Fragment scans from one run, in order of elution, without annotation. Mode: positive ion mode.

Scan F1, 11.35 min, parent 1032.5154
MAJOR, over 10%: 226.955 430.920 645.446 645.488 646.497 769.474 770.478 828.547 829.553 830.574

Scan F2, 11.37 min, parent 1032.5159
MAJOR, over 10%: 146.977 226.946 645.489 646.493 769.472 770.460 828.547 829.442 829.555 830.531

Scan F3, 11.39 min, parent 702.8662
MAJOR, over 10%: 158.965 184.072 226.951 | MINOR, up to 10%: 227.954 294.923

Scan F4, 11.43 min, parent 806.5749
MAJOR, over 10%: 184.073 670.610 671.613 | MINOR, up to 10%: 146.981 185.079

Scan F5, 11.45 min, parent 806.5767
MAJOR, over 10%: 184.072 670.609 671.609 672.612

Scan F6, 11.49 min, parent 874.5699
MAJOR, over 10%: 158.964 226.950 670.610 671.605 | MINOR, up to 10%: 225.110 227.956 672.617

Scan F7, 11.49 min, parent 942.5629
MAJOR, over 10%: 158.963 226.950 294.936 670.611 671.608 | MINOR, up to 10%: 227.953

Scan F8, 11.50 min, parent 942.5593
MAJOR, over 10%: 158.963 226.950 294.935 670.608 671.614 | MINOR, up to 10%: 227.952

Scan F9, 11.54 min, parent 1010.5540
MAJOR, over 10%: 158.962 226.950 670.612 | MINOR, up to 10%: 294.936 362.923

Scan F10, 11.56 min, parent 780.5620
MAJOR, over 10%: 184.074 644.594 645.596 646.595 | MINOR, up to 10%: 135.001 146.978 185.074 226.948

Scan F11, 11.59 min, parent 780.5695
MAJOR, over 10%: 184.074 644.592 645.606 | MINOR, up to 10%: 646.598

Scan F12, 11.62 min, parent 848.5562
MAJOR, over 10%: 158.965 226.952 644.582 645.602 784.476 | MINOR, up to 10%: 198.130 226.913 644.497 719.456 784.436

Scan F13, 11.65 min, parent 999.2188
MAJOR, over 10%: 299.065 300.066 355.067 356.068 357.067 359.029 360.030 361.022 430.087 999.215

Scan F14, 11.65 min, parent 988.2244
MAJOR, over 10%: 158.963 226.951 299.063 355.066 356.065 357.071 361.023 372.103 373.080 988.223

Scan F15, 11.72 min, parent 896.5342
MAJOR, over 10%: 146.981 623.505 645.478 646.488 647.489 769.471 770.474 828.553 829.555 830.568

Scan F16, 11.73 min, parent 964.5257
MAJOR, over 10%: 146.981 226.950 623.477 645.486 646.479 769.474 770.481 828.546 829.562 830.556

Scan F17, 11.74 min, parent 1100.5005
MAJOR, over 10%: 226.951 645.486 646.489 769.470 770.492 828.552 829.560 830.564 | MINOR, up to 10%: 146.979 769.407

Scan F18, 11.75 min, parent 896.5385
MAJOR, over 10%: 146.982 226.943 623.489 645.483 646.490 769.475 770.476 828.547 829.565 830.553

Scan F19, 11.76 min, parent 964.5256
MAJOR, over 10%: 146.981 645.415 645.485 646.489 647.490 769.473 770.478 828.543 829.552 830.552

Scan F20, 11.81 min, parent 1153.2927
MAJOR, over 10%: 226.953 355.067 356.081 361.021 371.093 769.481 828.549 829.555 1151.290 1153.296

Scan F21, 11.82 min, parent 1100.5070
MAJOR, over 10%: 146.983 645.453 645.487 646.497 769.484 770.467 828.554 829.557 830.574 | MINOR, up to 10%: 769.308

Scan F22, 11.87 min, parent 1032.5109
MAJOR, over 10%: 645.487 769.475 770.478 828.551 829.548 | MINOR, up to 10%: 146.980 226.950 646.461 646.497 830.541

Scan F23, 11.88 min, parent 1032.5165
MAJOR, over 10%: 146.981 645.487 769.475 770.483 828.550 829.553 | MINOR, up to 10%: 226.948 646.471 828.421 830.524

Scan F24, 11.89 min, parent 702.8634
MAJOR, over 10%: 158.965 184.072 226.951 | MINOR, up to 10%: 184.023 227.951 294.941 430.908

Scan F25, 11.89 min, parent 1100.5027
MAJOR, over 10%: 645.482 769.479 770.471 828.551 829.550 830.556 | MINOR, up to 10%: 226.949 646.508 769.352 896.532

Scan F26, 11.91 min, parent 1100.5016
MAJOR, over 10%: 146.981 226.950 645.492 769.483 770.480 828.414 828.542 829.559 830.557 | MINOR, up to 10%: 646.493

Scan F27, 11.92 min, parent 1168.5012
MAJOR, over 10%: 362.924 769.488 828.550 829.422 829.560 830.565 | MINOR, up to 10%: 430.906 645.492 830.471 896.493

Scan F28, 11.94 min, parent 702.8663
MAJOR, over 10%: 158.963 184.072 226.951 | MINOR, up to 10%: 185.079 227.958 294.932 362.926

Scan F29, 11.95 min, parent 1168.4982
MAJOR, over 10%: 645.494 769.479 828.550 829.565 830.566 | MINOR, up to 10%: 184.071 770.443 770.487 828.413 896.538

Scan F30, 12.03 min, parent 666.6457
MAJOR, over 10%: 226.948 311.293 312.298 | MINOR, up to 10%: 158.964 264.268 270.976 278.284 283.255 309.282 666.654

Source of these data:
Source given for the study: animalia
Instrument: maXis
Preparation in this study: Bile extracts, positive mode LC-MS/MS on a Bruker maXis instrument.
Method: positive mode LC-MS/MS, maXis
Material: bile
Data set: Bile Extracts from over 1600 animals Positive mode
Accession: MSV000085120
